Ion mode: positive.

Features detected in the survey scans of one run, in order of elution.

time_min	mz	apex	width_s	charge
10.33	229.149	4.1e0	3	-
10.33	243.216	4.1e0	5	-
10.33	476.294	3.8e1	6	-
10.34	699.362	2.1e1	4	-
10.36	732.273	5.1e0	4	-
10.37	112.976	9.1e0	3	-
10.38	130.973	2.3e1	4	-
10.39	110.024	3.3e1	10	-
10.39	143.965	2.2e1	11	-
10.40	141.002	1.4e1	8	-
10.40	112.526	1.1e1	4	-
10.42	102.097	1.0e1	3	-
10.43	128.958	3.3e1	16	-
10.43	184.991	2.4e1	10	-
10.43	367.658	1.0e1	3	-
10.43	477.287	9.7e0	3	-
10.43	578.292	4.1e0	3	-
10.44	519.341	3.3e1	4	-
10.44	659.380	2.3e1	10	-
10.44	569.231	1.6e1	4	-
10.44	111.988	1.4e1	11	-
10.44	102.034	6.1e0	3	-
10.44	368.318	5.1e0	3	-
10.45	130.974	2.3e1	6	-
10.45	100.016	1.4e1	5	-
10.47	117.968	1.1e1	7	-
10.47	114.974	7.1e0	3	-
10.47	287.137	4.1e0	5	-
10.48	367.157	3.7e1	9	-
10.48	114.019	7.7e0	4	-
10.48	274.862	6.1e0	3	-
10.48	769.273	5.1e0	3	-
10.48	101.963	3.0e0	4	-
10.49	182.990	3.0e1	10	-
10.49	368.161	1.8e1	4	-
10.49	241.897	1.8e1	5	-
10.49	112.521	1.5e1	2	-
10.49	696.443	7.2e0	7	-
10.50	731.302	3.1e1	8	-
10.50	111.526	2.2e1	25	-
10.50	159.969	6.1e0	4	-
10.51	695.422	2.5e1	10	-
10.51	261.229	2.2e1	7	-
10.51	813.197	4.3e0	4	-
10.52	336.273	9.1e0	4	-
10.54	115.970	2.4e1	20	-
10.55	335.263	2.5e1	5	-
10.55	143.964	2.3e1	12	-
10.55	101.016	6.1e0	6	-
10.56	114.975	6.5e0	5	-
10.57	201.016	2.9e1	6	-
10.57	147.000	5.1e0	5	-
10.58	112.960	8.9e0	5	-
10.58	100.019	8.8e0	8	-
10.58	732.317	7.6e0	7	-
10.60	102.096	2.1e1	10	-
10.60	492.298	1.5e1	4	-
10.60	102.035	4.1e0	5	-
10.60	699.365	3.6e1	2	-
10.60	477.295	3.2e1	4	-
10.60	412.213	7.1e0	5	-
10.60	107.078	5.1e0	7	-
10.61	694.419	3.3e1	7	-
10.61	130.972	2.3e1	18	-
10.61	215.899	4.1e0	4	-
10.64	112.970	1.4e1	4	-
10.65	335.271	2.1e1	5	-
10.65	101.076	1.1e1	6	-
10.66	159.973	8.1e0	3	-
10.66	275.196	6.1e0	5	-
10.66	110.023	3.5e1	20	-
10.66	492.277	1.4e1	4	-
10.68	282.913	6.1e0	3	-
10.68	130.010	5.1e0	4	-
10.69	112.966	1.1e1	4	-
10.70	112.525	1.3e1	5	-
10.71	130.976	3.6e1	7	-
10.71	699.363	2.6e1	4	-
10.71	595.307	7.1e0	4	-
10.71	155.974	4.6e0	6	-
10.72	156.996	1.0e1	6	-
10.72	165.994	1.0e1	3	-
10.74	354.277	2.0e1	6	-
10.74	169.978	9.1e0	5	-
10.75	110.527	6.5e0	5	-
10.76	731.305	2.0e1	8	-
10.77	695.420	1.3e1	4	-
10.77	354.287	2.0e1	4	-
10.78	111.987	1.5e1	5	-
10.78	185.997	1.0e1	5	-
10.78	287.260	4.8e0	4	-
10.79	139.996	3.5e1	10	-
10.79	100.017	1.4e1	5	-
10.79	101.019	5.1e0	11	-
10.79	102.032	5.1e0	5	-
10.80	577.305	1.2e1	4	-
10.82	477.300	1.3e1	4	-
10.84	155.001	2.7e1	5	-
10.84	114.972	7.1e0	8	-
10.85	110.023	3.5e1	10	-
10.85	243.895	1.0e1	4	-
10.85	313.912	4.1e0	4	-
10.86	111.523	2.6e1	23	-
10.86	102.097	2.0e1	10	-
10.86	101.512	5.1e0	3	-
10.87	201.018	2.1e1	8	-
10.87	223.996	7.1e0	5	-
10.87	115.967	2.0e1	13	-
10.87	124.962	3.0e0	3	-
10.88	278.228	2.3e1	6	-
10.88	126.957	4.1e0	3	-
10.91	272.222	6.1e0	8	-
10.92	271.215	4.1e1	7	-
10.92	182.192	4.0e0	6	-
10.93	101.074	1.6e1	6	-
10.93	347.252	1.5e1	6	-
10.93	117.966	9.1e0	4	-
10.93	338.189	2.2e1	5	-
10.93	172.008	6.1e0	3	-
10.93	143.045	4.1e0	5	-
10.94	101.016	6.1e0	5	-
10.95	149.955	8.1e0	6	-
10.95	125.967	6.1e0	6	-
10.96	109.027	4.1e0	4	-
10.97	139.993	3.8e1	9	-
10.97	520.280	1.2e1	5	-
10.97	153.972	7.1e0	3	-
10.97	125.973	5.8e0	4	-
10.97	117.936	4.1e0	4	-
10.98	111.982	1.6e1	6	-
10.98	415.261	4.1e0	4	-
10.98	527.257	8.1e0	5	-
10.99	347.263	9.1e0	4	-
11.00	139.997	3.4e1	7	-
11.00	114.018	5.1e0	4	-
11.01	169.988	1.1e1	6	-
11.01	110.528	4.1e0	3	-
11.02	113.020	1.6e1	3	-
11.02	138.981	7.1e0	4	-
11.03	155.003	2.7e1	3	-
11.04	271.214	2.5e1	7	-
11.04	165.996	9.1e0	3	-
11.04	241.894	2.1e1	2	-
11.04	115.970	2.0e1	11	-
11.04	101.079	1.5e1	9	-
11.04	101.510	9.3e0	4	-
11.04	102.128	7.1e0	6	-
11.05	158.009	1.2e1	7	-
11.05	361.278	8.1e0	5	-
11.06	145.963	1.4e1	7	-
11.08	110.022	3.8e1	33	-
11.08	128.958	3.2e1	16	-
11.08	182.203	4.1e0	4	-
11.09	102.100	2.0e1	5	-
11.09	224.000	8.1e0	4	-
11.09	415.267	5.1e0	3	-
11.10	113.020	1.3e1	6	-
11.10	125.970	6.1e0	5	-
11.12	333.257	3.6e1	5	-
11.13	579.291	4.3e1	14	-
11.13	561.285	8.1e0	4	-
11.13	114.018	5.1e0	3	-
11.14	100.512	3.7e1	23	-
11.14	143.967	2.6e1	5	-
11.14	138.977	5.1e0	4	-
11.15	128.956	2.6e1	5	-
11.15	241.897	2.0e1	5	-
11.15	636.211	1.1e1	4	-
11.15	402.286	7.7e0	4	-
11.15	527.249	6.1e0	4	-
11.15	633.203	1.7e1	3	-
11.15	452.261	1.3e1	4	-
11.15	112.975	6.1e0	4	-
11.16	139.994	3.7e1	10	-
11.16	651.378	1.8e1	8	-
11.16	182.192	4.1e0	6	-
11.16	171.153	4.1e0	7	-
11.17	154.996	2.8e1	7	-
11.17	169.984	8.1e0	5	-
11.18	101.076	1.5e1	5	-
11.19	346.246	3.6e1	4	-
11.19	186.968	3.0e1	7	-
11.19	142.999	1.1e1	4	-
11.20	171.995	4.1e0	4	-
11.21	143.970	2.9e1	7	-
11.21	115.973	2.3e1	2	-
11.21	522.532	4.1e0	4	-
11.22	117.964	1.2e1	8	-
11.22	114.972	8.6e0	5	-
11.22	124.968	6.1e0	3	-
11.23	130.973	2.7e1	7	-
11.23	113.018	1.4e1	7	-
11.23	112.965	1.0e1	8	-
11.23	137.976	5.1e0	4	-
11.23	101.514	5.1e0	6	-
11.23	101.973	4.1e0	9	-
11.24	537.324	1.8e1	5	-
11.24	165.993	1.4e1	3	-
11.24	127.973	4.1e0	3	-
11.25	243.890	1.2e1	5	-
